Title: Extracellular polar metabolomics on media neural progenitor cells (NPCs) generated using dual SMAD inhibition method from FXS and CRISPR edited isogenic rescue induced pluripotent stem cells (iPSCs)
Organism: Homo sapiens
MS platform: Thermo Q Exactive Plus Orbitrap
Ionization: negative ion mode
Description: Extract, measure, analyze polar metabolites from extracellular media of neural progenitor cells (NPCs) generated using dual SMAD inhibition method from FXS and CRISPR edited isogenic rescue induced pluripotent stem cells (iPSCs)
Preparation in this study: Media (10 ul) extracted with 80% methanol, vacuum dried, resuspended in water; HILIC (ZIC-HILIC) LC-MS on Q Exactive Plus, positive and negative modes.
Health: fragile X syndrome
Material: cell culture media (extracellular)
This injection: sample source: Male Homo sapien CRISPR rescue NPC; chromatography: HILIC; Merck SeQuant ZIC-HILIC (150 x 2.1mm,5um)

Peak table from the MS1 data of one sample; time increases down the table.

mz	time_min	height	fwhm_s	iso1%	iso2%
107.060	6.77	1.2e5	14	-	-
182.046	6.77	1.1e5	6	-	-
138.022	6.77	1.1e5	6	-	-
217.072	6.77	1.0e5	20	-	-
267.100	6.77	9.6e4	17	-	-
411.089	6.77	7.9e4	74	-	-
342.120	6.77	8.2e4	13	-	-
594.211	6.77	7.3e4	14	30	-
82.040	6.79	5.7e5	7	-	-
108.019	6.79	5.0e5	7	-	-
202.048	6.79	5.0e5	20	-	-
447.164	6.79	4.4e5	13	20	-
196.061	6.79	3.8e5	94	-	-
391.155	6.79	3.7e5	14	19	4
413.999	6.79	3.2e5	12	19	8
139.006	6.79	2.5e5	51	-	-
265.148	6.79	2.5e5	75	-	-
135.030	6.79	2.2e5	6	-	-
204.088	6.79	2.1e5	7	-	-
164.046	6.79	2.0e5	6	-	-
405.105	6.79	1.8e5	14	20	-
484.880	6.79	1.7e5	23	-	-
135.011	6.79	1.7e5	77	-	-
133.996	6.79	1.5e5	23	-	-
193.050	6.79	1.2e5	26	-	-
177.040	6.79	1.2e5	11	-	-
586.180	6.79	1.1e5	11	39	-
336.022	6.79	1.0e5	13	-	-
297.244	6.79	8.5e4	48	-	-
432.009	6.80	4.1e5	14	23	9
399.097	6.80	1.9e5	10	17	9
522.183	6.80	1.0e5	16	23	-
388.892	6.80	8.7e4	23	-	-
311.169	6.82	6.1e5	75	-	-
163.039	6.82	3.9e5	14	-	-
94.992	6.82	3.2e5	44	-	-
119.049	6.82	1.9e5	16	-	-
205.159	6.82	1.4e5	54	-	-
134.017	6.82	1.2e5	14	-	-
134.041	6.84	4.1e5	7	-	-
94.976	6.84	1.6e5	20	-	-
94.982	6.84	1.5e5	10	-	-
174.022	6.84	1.5e5	40	-	-
161.037	6.84	1.3e5	13	-	-
182.071	6.84	1.0e5	6	-	-
219.077	6.84	8.9e4	6	-	-
184.007	6.86	2.1e5	30	-	-
134.096	6.86	1.5e5	57	-	-
146.024	6.86	1.1e5	57	-	-
124.006	6.86	1.0e5	38	-	-
93.033	6.89	6.7e5	300	-	-
187.072	6.89	1.1e5	16	-	-
242.041	6.89	1.0e5	23	-	-
220.061	6.89	9.9e4	13	-	-
143.070	6.89	9.3e4	7	-	-
290.008	6.89	9.0e4	18	-	-
102.026	6.89	9.0e4	11	-	-
227.068	6.89	8.6e4	4	-	-
221.067	6.89	8.5e4	10	-	-
147.067	6.91	5.8e5	6	-	-
150.066	6.91	5.7e5	6	-	-
162.066	6.91	5.1e5	6	-	-
134.041	6.91	4.8e5	11	-	-
144.056	6.91	4.8e5	4	-	-
189.077	6.91	4.7e5	6	-	-
146.071	6.91	3.8e5	13	-	-
173.046	6.91	3.7e5	13	-	-
133.040	6.91	3.5e5	4	-	-
213.089	6.91	3.5e5	24	-	-
214.073	6.91	3.2e5	26	-	-
225.089	6.91	2.9e5	8	-	-
146.035	6.91	2.9e5	6	-	-
119.060	6.91	2.8e5	4	-	-
94.992	6.91	2.6e5	26	-	-
140.071	6.91	2.5e5	100	-	-
174.066	6.91	2.3e5	23	-	-
212.093	6.91	2.1e5	11	-	-
200.093	6.91	2.1e5	24	-	-
253.086	6.91	2.0e5	13	-	-
205.072	6.91	2.0e5	4	-	-
158.071	6.91	2.0e5	16	-	-
191.093	6.91	1.9e5	4	-	-
97.039	6.91	1.8e5	11	-	-
239.104	6.91	1.7e5	17	-	-
199.073	6.91	1.6e5	17	-	-
89.036	6.91	1.5e5	87	-	-
211.073	6.91	1.4e5	13	-	-
165.077	6.91	1.4e5	11	-	-
203.056	6.91	1.3e5	9	-	-
164.034	6.91	1.2e5	17	-	-
169.061	6.91	1.1e5	30	-	-
126.018	6.91	1.1e5	14	-	-
195.066	6.91	1.1e5	7	-	-
215.093	6.91	1.0e5	6	-	-
206.082	6.91	9.7e4	16	-	-
231.100	6.91	7.6e4	4	-	-
120.065	6.93	7.7e5	90	-	-
137.939	6.93	1.4e5	33	-	-
134.056	6.93	1.2e5	16	-	-
194.905	6.96	3.7e5	44	-	-
162.041	6.96	9.2e4	11	-	-
180.033	6.98	1.5e5	26	-	-
136.076	6.98	1.3e5	17	-	-
134.030	6.98	1.1e5	17	-	-
178.061	6.98	7.8e4	6	-	-
293.891	6.99	1.9e5	26	8	11
156.943	7.01	3.8e5	44	-	-
90.970	7.01	3.1e5	84	-	-
161.082	7.01	1.6e5	9	-	-
134.071	7.01	1.5e5	11	-	-
195.050	7.01	1.4e5	30	-	-
120.019	7.01	1.1e5	7	-	-
149.035	7.01	1.0e5	10	-	-
176.046	7.01	1.0e5	6	-	-
154.086	7.01	1.0e5	27	-	-
203.093	7.01	9.9e4	18	-	-
310.902	7.03	7.2e5	27	-	-
369.153	7.03	4.4e5	12	14	3
134.050	7.03	4.4e5	92	-	-
134.041	7.03	4.4e5	26	-	-
137.986	7.03	2.2e5	23	-	-
139.006	7.03	2.0e5	23	-	-
174.961	7.03	2.0e5	43	-	-
294.888	7.03	1.7e5	21	-	-
133.996	7.03	1.4e5	43	-	-
312.899	7.03	1.1e5	23	-	-
107.060	7.03	9.9e4	14	-	-
118.903	7.03	8.8e4	11	-	-
134.972	7.03	7.4e4	13	-	-
341.109	7.05	3.4e5	88	-	-
78.965	7.05	3.1e5	101	-	-
194.082	7.05	9.3e4	26	-	-
311.902	7.06	1.5e5	28	-	-
233.924	7.08	4.3e5	36	-	-
94.982	7.08	1.7e5	10	-	-
161.037	7.08	1.1e5	11	-	-
100.984	7.08	1.0e5	24	-	-
103.998	7.08	1.0e5	23	-	-
139.003	7.08	9.5e4	11	-	-
220.083	7.08	8.4e4	7	-	-
181.061	7.10	1.3e5	37	-	-
123.901	7.10	1.2e5	24	-	-
207.051	7.10	1.1e5	21	-	-
183.077	7.10	1.0e5	23	-	-
155.946	7.12	6.0e5	67	-	-
370.869	7.12	1.9e5	33	-	-
165.018	7.12	1.9e5	77	-	-
156.056	7.12	1.6e5	6	-	-
161.082	7.12	1.2e5	11	-	-
144.037	7.12	1.1e5	38	-	-
118.050	7.12	9.8e4	14	-	-
132.029	7.12	9.7e4	11	-	-
215.056	7.12	8.2e4	11	-	-
219.077	7.12	7.4e4	18	-	-
247.093	7.13	2.6e5	9	-	-
79.956	7.15	1.8e5	11	-	-
137.060	7.15	1.1e5	11	-	-
199.108	7.15	9.5e4	10	-	-
167.057	7.15	8.8e4	16	-	-
162.959	7.15	7.9e4	7	-	-
200.056	7.17	3.1e5	18	-	-
74.992	7.17	1.6e5	37	-	-
338.004	7.17	1.0e5	7	-	-
153.066	7.17	9.8e4	26	-	-
161.051	7.17	9.7e4	13	-	-
164.038	7.20	5.4e5	10	-	-
166.017	7.20	3.2e5	74	-	-
194.939	7.20	2.7e5	23	-	-
167.020	7.20	1.5e5	16	-	-
172.969	7.20	1.3e5	34	-	-
212.075	7.20	1.1e5	16	-	-
135.019	7.20	9.6e4	7	-	-
126.018	7.20	9.0e4	9	-	-
218.103	7.20	8.4e4	9	-	-
161.038	7.22	1.3e5	9	-	-
138.030	7.22	1.1e5	7	-	-
133.059	7.22	1.1e5	7	-	-
96.055	7.22	1.1e5	9	-	-
135.066	7.22	1.0e5	11	-	-
185.045	7.22	1.0e5	7	-	-
132.019	7.22	9.7e4	10	-	-
155.045	7.22	9.5e4	6	-	-
189.066	7.22	9.0e4	13	-	-
182.046	7.22	8.9e4	10	-	-
176.082	7.22	8.4e4	7	-	-
116.024	7.24	2.1e5	11	-	-
120.019	7.24	1.4e5	9	-	-
188.057	7.24	1.4e5	18	-	-
134.055	7.24	9.9e4	16	-	-
201.088	7.24	9.6e4	11	-	-
143.070	7.24	9.1e4	6	-	-
178.061	7.24	8.6e4	9	-	-
258.982	7.27	4.2e5	11	-	-
129.091	7.27	2.1e5	104	-	-
134.096	7.27	1.1e5	19	-	-
338.085	7.27	1.0e5	16	10	-
180.033	7.27	8.2e4	7	-	-
205.050	7.27	8.1e4	9	-	-
408.839	7.27	1.3e5	9	22	-
245.114	7.27	7.5e4	23	-	-
332.859	7.29	7.6e5	12	17	-
255.822	7.29	5.1e5	3	-	-
257.819	7.29	4.4e5	5	-	-
260.980	7.29	4.3e5	11	-	-
142.916	7.29	2.7e5	13	-	-
410.837	7.29	1.8e5	7	15	-
259.816	7.29	1.7e5	3	-	-
178.814	7.29	1.6e5	13	-	-
94.982	7.29	1.3e5	7	-	-
297.823	7.29	1.1e5	4	-	-
161.052	7.29	1.0e5	6	-	-
315.834	7.29	7.4e4	6	-	-
330.862	7.31	5.9e5	13	21	-
140.918	7.31	2.4e5	13	-	-
253.884	7.31	2.3e5	9	-	-
94.977	7.31	1.1e5	13	-	-
117.045	7.31	8.8e4	7	-	-
134.041	7.34	3.9e5	16	-	-
255.881	7.34	2.1e5	11	-	-
162.041	7.34	7.9e4	7	-	-
159.067	7.36	7.9e5	9	-	-
199.804	7.36	6.7e5	11	-	-
175.062	7.36	6.4e5	11	-	-
82.040	7.36	5.0e5	7	-	-
180.826	7.36	4.3e5	13	-	-
110.035	7.36	4.2e5	14	-	-
125.034	7.36	3.8e5	16	-	-
172.062	7.36	3.8e5	10	-	-
177.077	7.36	3.7e5	9	-	-
187.062	7.36	3.6e5	10	-	-
144.056	7.36	3.1e5	11	-	-
162.077	7.36	1.7e5	6	-	-
167.835	7.36	1.5e5	16	-	-
201.801	7.36	1.5e5	13	-	-
158.071	7.36	1.5e5	14	-	-
256.879	7.36	1.4e5	10	-	-
190.050	7.36	1.2e5	30	-	-
208.789	7.36	1.2e5	6	-	-
164.082	7.36	1.1e5	19	-	-
182.046	7.36	9.8e4	6	-	-
156.066	7.36	9.3e4	17	-	-
188.093	7.36	9.2e4	9	-	-
245.043	7.36	8.3e4	14	-	-
207.789	7.36	7.4e4	6	-	-
132.867	7.39	7.3e5	31	-	-
124.050	7.39	6.2e5	7	-	-
107.024	7.39	6.1e5	7	-	-
189.077	7.39	5.4e5	10	-	-
201.077	7.39	2.6e5	31	-	-
136.862	7.39	2.3e5	30	-	-
253.086	7.39	2.3e5	11	-	-
191.056	7.39	2.3e5	10	-	-
169.833	7.39	2.1e5	14	-	-
138.030	7.39	2.1e5	9	-	-
188.057	7.39	1.9e5	23	-	-
328.169	7.39	1.7e5	8	14	29
348.014	7.39	1.5e5	14	-	-
223.073	7.39	1.4e5	6	-	-
209.787	7.39	1.4e5	7	-	-
130.956	7.39	1.3e5	13	-	-
206.791	7.39	1.1e5	6	-	-
170.832	7.39	1.0e5	11	-	-
282.111	7.39	9.0e4	4	-	-
232.038	7.39	8.5e4	21	-	-
238.007	7.39	7.8e4	6	-	-
417.180	7.39	7.6e4	10	21	28
293.176	7.39	3.4e5	11	23	-
239.003	7.39	2.4e5	6	-	-
184.822	7.41	4.2e5	11	-	-
155.910	7.41	2.9e5	9	-	-
212.928	7.41	2.7e5	17	-	-
136.890	7.41	2.3e5	26	-	-
170.023	7.41	2.2e5	10	-	-
157.907	7.41	2.2e5	7	-	-
172.841	7.41	2.1e5	7	-	-
346.016	7.41	1.6e5	11	-	-
232.901	7.41	1.5e5	6	-	-
171.831	7.41	1.1e5	11	-	-
229.072	7.41	1.0e5	14	-	-
464.861	7.41	8.8e4	16	-	-
230.904	7.41	2.0e5	8	-	-
129.037	7.43	6.2e5	26	-	-
165.836	7.43	5.2e5	20	-	-
166.834	7.43	4.3e5	17	-	-
174.838	7.43	3.1e5	9	-	-
150.041	7.43	2.0e5	105	-	-
176.836	7.43	1.4e5	9	-	-
242.068	7.43	8.6e4	34	-	-
314.905	7.44	3.6e5	13	-	-
276.932	7.46	6.6e5	14	-	-
138.874	7.46	6.6e5	14	-	-
136.876	7.46	5.9e5	16	-	-
163.839	7.46	4.8e5	23	-	-
336.899	7.46	4.6e5	12	20	11
140.871	7.46	2.7e5	13	-	-
311.912	7.46	2.2e5	13	-	-
267.035	7.46	1.5e5	13	-	-
174.954	7.46	1.4e5	13	-	-
178.072	7.46	1.3e5	13	-	-
156.042	7.46	1.2e5	13	-	-
362.027	7.46	1.2e5	11	-	-
181.061	7.46	1.1e5	7	-	-
164.034	7.46	1.1e5	23	-	-
195.050	7.46	1.0e5	7	-	-
252.941	7.46	9.3e4	13	-	-
335.902	7.46	9.1e4	16	-	-
396.865	7.46	8.5e4	14	-	-
315.905	7.46	8.2e4	13	-	-
363.023	7.46	4.2e5	14	17	-
275.935	7.46	1.6e5	11	-	-
286.047	7.46	1.6e5	4	-	-
134.882	7.48	6.8e5	16	-	-
73.028	7.48	6.5e5	136	-	-
287.912	7.48	5.7e5	13	13	-
257.925	7.48	2.8e5	12	-	-
329.923	7.48	2.5e5	14	-	-
510.876	7.48	1.9e5	11	-	-
168.831	7.48	1.7e5	19	-	-
221.049	7.48	1.1e5	14	-	-
294.888	7.48	1.0e5	11	-	-
144.037	7.48	9.8e4	6	-	-
234.929	7.48	9.6e4	13	-	-
172.969	7.48	8.2e4	7	-	-
259.921	7.48	1.8e5	12	11	-
277.931	7.48	1.3e5	13	-	-
278.929	7.48	7.9e4	13	-	-
295.026	7.48	7.3e4	14	-	-
84.942	7.50	7.0e5	11	-	-
134.035	7.50	4.3e5	10	-	-
108.019	7.50	2.2e5	10	-	-
344.077	7.50	1.9e5	16	-	-
260.918	7.50	1.1e5	13	-	-
441.000	7.50	9.6e4	13	-	-
371.137	7.50	9.5e4	10	-	-
198.025	7.50	8.6e4	9	-	-
198.954	7.53	4.2e5	13	-	-
289.909	7.53	2.6e5	13	-	-
290.906	7.53	1.5e5	14	-	-
280.104	7.53	1.3e5	11	-	-
123.019	7.53	1.1e5	7	-	-
164.046	7.53	1.0e5	7	-	-
150.030	7.53	9.3e4	7	-	-
246.057	7.53	5.7e5	17	11	-
295.050	7.53	9.8e4	17	-	-
144.869	7.55	6.5e5	13	-	-
310.902	7.55	6.5e5	11	22	16
146.866	7.55	5.6e5	13	-	-
364.889	7.55	5.5e5	12	22	46
133.886	7.55	3.7e5	14	-	-
199.019	7.55	3.7e5	16	-	-
96.921	7.55	3.4e5	13	-	-
196.065	7.55	2.6e5	10	-	-
484.880	7.55	2.2e5	10	25	19
148.863	7.55	2.1e5	11	-	-
197.957	7.55	1.4e5	11	-	-
388.892	7.55	1.3e5	10	-	-
137.939	7.55	1.2e5	14	-	-
110.925	7.55	1.2e5	13	-	-
78.958	7.55	1.1e5	9	-	-
442.867	7.55	1.1e5	10	34	73
346.074	7.55	8.3e4	13	-	-
249.024	7.55	8.1e4	10	-	-
268.801	7.55	7.5e4	17	-	-
346.891	7.56	6.7e5	11	18	42
370.869	7.56	4.3e5	9	22	17
346.879	7.56	1.5e5	10	33	56
243.044	7.56	1.3e5	23	-	-
293.891	7.56	1.3e5	10	-	-
430.836	7.56	9.1e4	9	46	26
233.924	7.58	7.0e5	13	-	-
292.892	7.58	5.3e5	10	-	-
234.921	7.58	5.3e5	13	-	-
118.021	7.58	4.6e5	24	-	-
130.035	7.58	4.2e5	51	-	-
268.901	7.58	3.3e5	11	-	-
248.054	7.58	2.3e5	15	-	-
146.045	7.58	2.1e5	45	-	-
134.041	7.58	1.8e5	6	-	-
270.898	7.58	1.4e5	13	-	-
328.925	7.58	1.0e5	14	-	-
130.929	7.60	4.7e5	24	-	-
121.032	7.60	2.6e5	24	-	-
118.903	7.60	2.5e5	21	-	-
103.002	7.60	1.5e5	43	-	-
119.024	7.60	1.4e5	9	-	-
252.065	7.60	1.2e5	13	-	-
262.784	7.60	9.1e4	14	-	-
108.901	7.60	7.6e4	9	-	-
255.822	7.60	7.4e4	4	-	-
279.039	7.62	4.2e5	17	-	-
318.010	7.62	3.0e5	6	-	-
170.045	7.62	1.7e5	34	-	-
281.036	7.62	1.3e5	17	-	-
187.097	7.62	1.3e5	14	-	-
120.028	7.62	1.1e5	7	-	-
438.985	7.62	1.0e5	7	-	-
282.033	7.63	2.1e5	5	-	-
134.864	7.65	4.1e5	30	-	-
171.077	7.65	2.1e5	50	-	-
144.029	7.65	1.6e5	20	-	-
